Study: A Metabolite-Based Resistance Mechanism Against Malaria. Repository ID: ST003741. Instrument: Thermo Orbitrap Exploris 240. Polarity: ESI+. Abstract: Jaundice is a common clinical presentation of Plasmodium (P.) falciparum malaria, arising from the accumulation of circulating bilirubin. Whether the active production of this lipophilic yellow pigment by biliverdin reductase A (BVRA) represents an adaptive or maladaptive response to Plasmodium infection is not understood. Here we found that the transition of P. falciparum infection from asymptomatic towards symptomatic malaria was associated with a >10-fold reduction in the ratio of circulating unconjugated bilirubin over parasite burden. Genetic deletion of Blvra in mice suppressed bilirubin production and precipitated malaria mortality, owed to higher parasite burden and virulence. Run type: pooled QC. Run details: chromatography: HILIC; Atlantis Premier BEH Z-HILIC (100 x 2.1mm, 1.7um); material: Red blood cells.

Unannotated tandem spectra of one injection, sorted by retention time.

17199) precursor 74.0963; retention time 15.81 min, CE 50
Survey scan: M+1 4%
<46.0650, 11>
<74.0964, 100>

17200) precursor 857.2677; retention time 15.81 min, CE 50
<417.7499, 77>
<484.4147, 100>

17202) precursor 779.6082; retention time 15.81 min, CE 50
<761.1563, 100>

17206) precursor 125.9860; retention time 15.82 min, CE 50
<58.1547, 93>
<59.4246, 91>
<105.0768, 100>
<112.5167, 95>

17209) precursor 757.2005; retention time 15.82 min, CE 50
<84.0807, 76>
<110.0714, 100>
<120.0807, 46>
<129.1011, 37>
<262.2990, 30>
<602.0485, 32>

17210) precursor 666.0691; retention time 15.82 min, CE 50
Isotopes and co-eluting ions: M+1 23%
<100.8217, 91>
<114.2982, 85>
<137.2652, 93>
<228.4353, 100>
<231.5050, 84>
<266.2127, 86>
<483.7210, 96>

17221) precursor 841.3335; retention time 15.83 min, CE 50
<604.5273, 100>
<718.4044, 88>

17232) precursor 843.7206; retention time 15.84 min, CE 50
<5468.9702, 100>
<5493.4961, 88>

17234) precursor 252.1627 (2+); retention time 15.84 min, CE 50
<58.0653, 11>
<84.0444, 13>
<84.0806, 100>
<100.0755, 25>
<117.1021, 31>
<129.1025, 10>
<169.0967, 16>
<228.1706, 9>
<252.1629, 9>
<375.2238, 16>

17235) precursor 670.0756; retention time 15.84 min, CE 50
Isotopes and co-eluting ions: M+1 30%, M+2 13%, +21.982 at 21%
<172.2214, 22>
<185.0381, 40>
<231.0426, 68>
<261.9820, 49>
<288.0655, 37>
<293.9553, 100>
<321.9496, 46>
<365.0070, 34>
<459.8899, 29>
<512.7526, 25>

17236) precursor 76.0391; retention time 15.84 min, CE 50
<40.2404, 47>
<43.5960, 51>
<49.7469, 49>
<52.7383, 54>
<53.4392, 57>
<76.0394, 100>

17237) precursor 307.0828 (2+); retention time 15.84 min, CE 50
<71.2893, 31>
<76.5165, 32>
<84.0446, 100>
<91.0777, 33>
<100.2393, 36>
<130.0499, 58>
<183.9429, 32>
<228.4284, 41>
<416.3077, 35>
<472.2090, 33>

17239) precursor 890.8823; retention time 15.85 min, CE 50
<480.2753, 100>

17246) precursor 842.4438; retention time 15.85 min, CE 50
<110.0712, 100>
<110.2374, 24>
<129.1022, 56>
<155.6130, 25>
<196.3238, 24>
<196.4845, 26>
<228.4202, 32>
<272.4223, 29>
<308.6170, 28>
<584.4504, 30>

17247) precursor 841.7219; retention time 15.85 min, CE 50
<624.2435, 93>
<775.7452, 100>

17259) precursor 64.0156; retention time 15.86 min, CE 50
<40.5981, 98>
<51.5734, 100>
<59.8096, 98>

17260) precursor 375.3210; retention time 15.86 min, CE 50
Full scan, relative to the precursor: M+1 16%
<56.9749, 87>
<121.8519, 88>
<125.9825, 92>
<128.1243, 83>
<192.9965, 88>
<219.9340, 86>
<267.1465, 100>
<268.9981, 96>
<285.9407, 88>
<310.8020, 81>

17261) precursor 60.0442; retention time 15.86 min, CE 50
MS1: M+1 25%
<42.0338, 2>
<43.0178, 38>
<60.0443, 100>

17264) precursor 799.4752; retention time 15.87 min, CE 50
<402.7325, 91>
<520.1293, 82>
<541.9272, 81>
<555.0480, 88>
<619.8876, 85>
<634.9787, 79>
<704.4053, 79>
<727.6505, 92>
<739.3840, 100>
<793.3476, 93>

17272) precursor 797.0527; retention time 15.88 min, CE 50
<2139.7917, 85>
<2172.7993, 78>
<4828.9077, 100>

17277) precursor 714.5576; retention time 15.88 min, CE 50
<420.2814, 100>

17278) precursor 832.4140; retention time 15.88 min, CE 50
<110.0713, 100>
<120.0808, 95>
<124.9038, 51>
<459.8990, 49>

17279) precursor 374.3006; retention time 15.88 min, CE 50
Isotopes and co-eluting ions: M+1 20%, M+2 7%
<112.5471, 75>
<134.1126, 87>
<228.4188, 100>

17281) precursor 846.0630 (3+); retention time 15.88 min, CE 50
<190.6451, 81>
<209.3200, 93>
<387.3925, 87>
<1388.0425, 100>

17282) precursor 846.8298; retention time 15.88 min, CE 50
<110.0708, 100>
<129.1028, 62>
<231.7461, 48>
<254.8969, 50>
<376.9885, 47>

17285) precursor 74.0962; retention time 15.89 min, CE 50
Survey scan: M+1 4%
<46.0650, 12>
<74.0964, 100>

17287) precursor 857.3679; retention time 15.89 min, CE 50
<406.4826, 73>
<661.4073, 90>
<725.9319, 83>
<761.7562, 98>
<790.4937, 100>

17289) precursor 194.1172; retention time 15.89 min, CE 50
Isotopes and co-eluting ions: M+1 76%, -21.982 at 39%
<58.0651, 27>
<80.0216, 7>
<107.0492, 24>
<135.0441, 100>
<194.1168, 49>

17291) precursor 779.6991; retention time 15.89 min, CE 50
<521.5767, 94>
<616.5045, 100>

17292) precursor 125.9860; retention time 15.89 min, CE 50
<47.8052, 36>
<84.9600, 49>
<97.4630, 39>
<108.0447, 100>

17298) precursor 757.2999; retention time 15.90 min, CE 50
<83.0602, 46>
<84.0807, 50>
<86.0963, 54>
<96.1050, 40>
<110.0713, 100>
<129.1014, 48>
<164.9922, 35>
<178.8479, 37>
<192.9699, 35>
<338.7266, 38>

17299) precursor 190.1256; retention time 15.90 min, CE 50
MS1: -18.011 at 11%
<57.0700, 56>
<63.9504, 43>
<73.0028, 45>
<78.0007, 59>
<95.0140, 58>
<101.9423, 48>
<190.1275, 100>

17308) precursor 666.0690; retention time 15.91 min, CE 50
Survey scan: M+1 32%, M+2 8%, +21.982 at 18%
<71.7905, 81>
<90.7397, 83>
<119.2468, 77>
<124.0116, 94>
<290.4584, 100>
<499.3883, 92>

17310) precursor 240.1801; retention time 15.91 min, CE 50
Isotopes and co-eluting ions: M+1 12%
<55.4021, 93>
<64.0531, 90>
<78.1363, 87>
<80.8565, 100>
<99.3339, 97>
<121.0086, 94>
<161.8447, 98>

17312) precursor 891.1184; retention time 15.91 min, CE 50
<713.6352, 100>

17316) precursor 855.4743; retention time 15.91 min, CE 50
<110.0715, 100>
<299.2880, 51>
<635.6418, 52>
<808.0377, 56>

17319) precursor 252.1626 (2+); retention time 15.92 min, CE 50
<66.8264, 25>
<84.0808, 100>
<84.8124, 23>
<93.5874, 22>
<117.1026, 29>
<141.1243, 25>
<441.2044, 29>

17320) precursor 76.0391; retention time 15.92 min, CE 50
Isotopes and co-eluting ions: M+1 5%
<73.4328, 60>
<76.0395, 100>

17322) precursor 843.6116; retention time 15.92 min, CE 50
<515.0029, 99>
<668.6399, 100>

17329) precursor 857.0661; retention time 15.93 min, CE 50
<1184.4551, 93>
<1908.4370, 100>
<2253.9951, 91>
<2411.8718, 90>

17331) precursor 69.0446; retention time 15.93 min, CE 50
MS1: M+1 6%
<45.8008, 10>
<54.4846, 9>
<69.0447, 100>

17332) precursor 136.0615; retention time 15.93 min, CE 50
<80.2675, 11>
<121.5299, 12>
<136.0617, 100>

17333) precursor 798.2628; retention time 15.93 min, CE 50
<84.0809, 56>
<86.0960, 48>
<110.0713, 100>
<295.9950, 38>
<504.3026, 45>
<568.6310, 37>

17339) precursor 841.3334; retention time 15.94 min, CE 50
<665.8978, 93>
<841.3430, 100>

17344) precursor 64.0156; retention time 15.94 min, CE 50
<61.9603, 100>

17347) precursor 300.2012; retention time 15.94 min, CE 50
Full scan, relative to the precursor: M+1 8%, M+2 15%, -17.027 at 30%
<63.1659, 77>
<75.7930, 68>
<93.9953, 100>
<121.2329, 73>

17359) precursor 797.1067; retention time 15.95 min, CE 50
<506.9072, 98>
<699.9962, 100>

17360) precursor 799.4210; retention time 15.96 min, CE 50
<740.5104, 100>

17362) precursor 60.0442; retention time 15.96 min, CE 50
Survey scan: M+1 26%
<42.0337, 2>
<43.0178, 39>
<60.0443, 100>

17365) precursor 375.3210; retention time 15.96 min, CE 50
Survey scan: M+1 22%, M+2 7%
<80.4190, 100>
<136.4593, 87>
<216.7076, 89>
<364.9823, 76>

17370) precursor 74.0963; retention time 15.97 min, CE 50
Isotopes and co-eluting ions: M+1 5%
<46.0650, 11>
<74.0964, 100>

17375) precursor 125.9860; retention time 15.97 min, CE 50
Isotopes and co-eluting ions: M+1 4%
<84.9596, 100>
<100.0952, 43>
<108.0448, 67>

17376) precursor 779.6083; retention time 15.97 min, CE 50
<577.4731, 100>

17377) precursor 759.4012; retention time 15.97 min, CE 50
<646.3414, 100>

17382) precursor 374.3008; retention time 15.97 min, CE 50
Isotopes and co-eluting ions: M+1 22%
<77.8156, 98>
<80.4438, 74>
<94.1673, 100>
<96.0817, 92>
<162.2959, 93>
<168.3959, 87>
<256.8043, 89>
<263.9586, 79>

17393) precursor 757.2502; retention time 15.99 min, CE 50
<84.0808, 62>
<86.0961, 49>
<110.0713, 100>
<437.0066, 32>
<639.8027, 30>

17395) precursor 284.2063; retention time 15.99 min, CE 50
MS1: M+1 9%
<62.2934, 80>
<72.0989, 98>
<72.9665, 82>
<87.6464, 82>
<114.0976, 100>

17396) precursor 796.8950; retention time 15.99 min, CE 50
<723.3247, 83>
<736.3867, 89>
<775.0247, 100>

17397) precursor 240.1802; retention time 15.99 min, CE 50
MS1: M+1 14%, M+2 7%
<103.3218, 88>
<121.0164, 100>
<138.9229, 88>
<228.4195, 87>

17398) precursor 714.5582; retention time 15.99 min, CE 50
<822.1620, 100>
<857.5884, 92>
<1052.4507, 100>
